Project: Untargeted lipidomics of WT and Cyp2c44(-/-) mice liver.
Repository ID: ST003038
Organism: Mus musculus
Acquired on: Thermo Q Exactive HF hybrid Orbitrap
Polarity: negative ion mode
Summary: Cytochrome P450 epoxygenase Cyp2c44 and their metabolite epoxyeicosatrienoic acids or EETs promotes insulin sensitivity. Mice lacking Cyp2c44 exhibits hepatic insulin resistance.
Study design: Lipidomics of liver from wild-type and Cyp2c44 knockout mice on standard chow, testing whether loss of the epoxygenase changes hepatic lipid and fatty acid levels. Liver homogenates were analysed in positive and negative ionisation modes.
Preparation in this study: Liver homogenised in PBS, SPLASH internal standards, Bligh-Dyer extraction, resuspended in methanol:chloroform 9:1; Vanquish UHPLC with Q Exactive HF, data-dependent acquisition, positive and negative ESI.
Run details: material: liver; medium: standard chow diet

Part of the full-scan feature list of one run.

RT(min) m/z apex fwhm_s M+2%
8.98 810.5313 2.3e5 19 -
8.98 1022.7229 1.9e5 5 -
8.98 1585.1952 1.5e5 8 -
8.98 214.6567 1.4e5 4 -
8.98 1413.0917 1.2e5 10 -
8.98 794.1592 1.1e5 4 -
8.99 1072.7385 1.1e6 6 -
8.99 689.5367 7.1e5 4 -
8.99 1213.7670 6.8e5 5 -
8.99 691.6608 6.5e5 11 -
8.99 598.5420 5.9e5 4 -
8.99 731.6937 5.9e5 8 -
8.99 769.6209 3.7e5 5 -
8.99 523.5101 3.4e5 13 -
8.99 1553.2000 2.9e5 6 -
8.99 1559.1814 2.6e5 3 -
8.99 862.6319 2.5e5 7 -
8.99 451.4527 2.3e5 5 -
8.99 300.9636 2.1e5 22 -
8.99 897.6361 2.0e5 4 -
8.99 207.4121 2.0e5 4 -
8.99 787.7193 1.4e5 9 -
8.99 719.6570 1.2e5 18 -
9.01 1482.9042 1.2e6 4 40
9.01 1529.2032 1.1e6 4 49
9.01 906.6352 9.6e5 4 -
9.01 816.6200 9.0e5 6 -
9.01 1555.2176 6.8e5 4 -
9.01 749.7030 4.5e5 10 -
9.01 1129.7490 3.9e5 4 27
9.01 743.6023 3.7e5 4 -
9.01 793.6001 3.1e5 4 -
9.01 1557.2282 3.0e5 4 -
9.01 896.6348 2.0e5 5 -
9.03 733.7088 1.3e6 6 16
9.03 714.5444 1.1e6 6 24
9.03 1103.7329 7.4e5 6 32
9.03 894.6591 5.8e5 7 -
9.03 1263.8332 5.5e5 5 -
9.03 763.7192 5.3e5 12 -
9.03 826.6416 5.1e5 6 -
9.03 777.7347 4.8e5 6 -
9.03 713.5365 3.4e5 8 -
9.03 1524.1366 2.7e5 4 -
9.03 767.6108 2.3e5 9 -
9.03 805.7266 2.2e5 12 -
9.03 1537.2073 2.0e5 5 -
9.03 829.7646 1.8e5 13 -
9.03 642.5679 1.4e5 5 -
9.03 791.7133 1.4e5 10 -
9.05 745.7081 1.3e6 6 -
9.05 820.6104 1.2e6 5 -
9.05 747.7237 1.2e6 5 -
9.05 600.5136 9.4e5 5 -
9.05 872.6393 9.3e5 5 -
9.05 766.5754 4.6e5 8 -
9.05 627.5321 4.1e5 4 -
9.05 628.5557 4.1e5 6 -
9.05 740.5605 3.8e5 8 -
9.05 775.7189 3.3e5 12 -
9.05 741.5963 2.9e5 5 -
9.05 703.6620 2.6e5 10 -
9.05 809.5873 2.5e5 5 -
9.05 1479.9545 2.3e5 6 62
9.05 763.6828 1.5e5 6 -
9.05 933.8116 1.2e5 7 -
9.05 743.6928 1.1e5 8 -
9.07 1048.7392 6.8e5 4 -
9.07 732.5547 5.6e5 6 -
9.07 998.7259 5.6e5 6 -
9.07 1074.7512 4.5e5 10 -
9.07 826.5612 4.2e5 10 -
9.07 1463.9614 3.5e5 7 54
9.07 850.5621 3.4e5 11 -
9.07 856.6072 2.7e5 6 -
9.07 649.6488 2.3e5 12 -
9.07 828.5753 2.2e5 6 -
9.07 807.7433 1.9e5 9 -
9.07 855.5969 1.6e5 5 -
9.09 806.6443 1.5e6 8 -
9.09 784.5865 9.5e5 6 -
9.09 673.6510 7.8e5 5 -
9.09 936.6718 6.3e5 5 -
9.09 647.6351 5.7e5 9 -
9.09 878.5932 2.5e5 9 -
9.09 763.6115 2.5e5 8 -
9.09 765.5261 1.9e5 14 -
9.09 742.5766 1.6e5 6 -
9.09 1106.7494 1.5e5 9 -
9.09 1011.7130 1.3e5 8 -
9.09 995.7223 1.1e5 4 -
9.11 803.7503 1.3e6 6 29
9.11 807.6131 1.2e6 4 -
9.11 910.6558 1.1e6 4 -
9.11 1050.7536 1.0e6 6 -
9.11 872.6836 7.3e5 4 -
9.11 721.6715 7.2e5 4 -
9.11 1190.7718 5.8e5 6 -
9.11 757.6178 4.4e5 4 -
9.11 759.7250 4.4e5 6 -
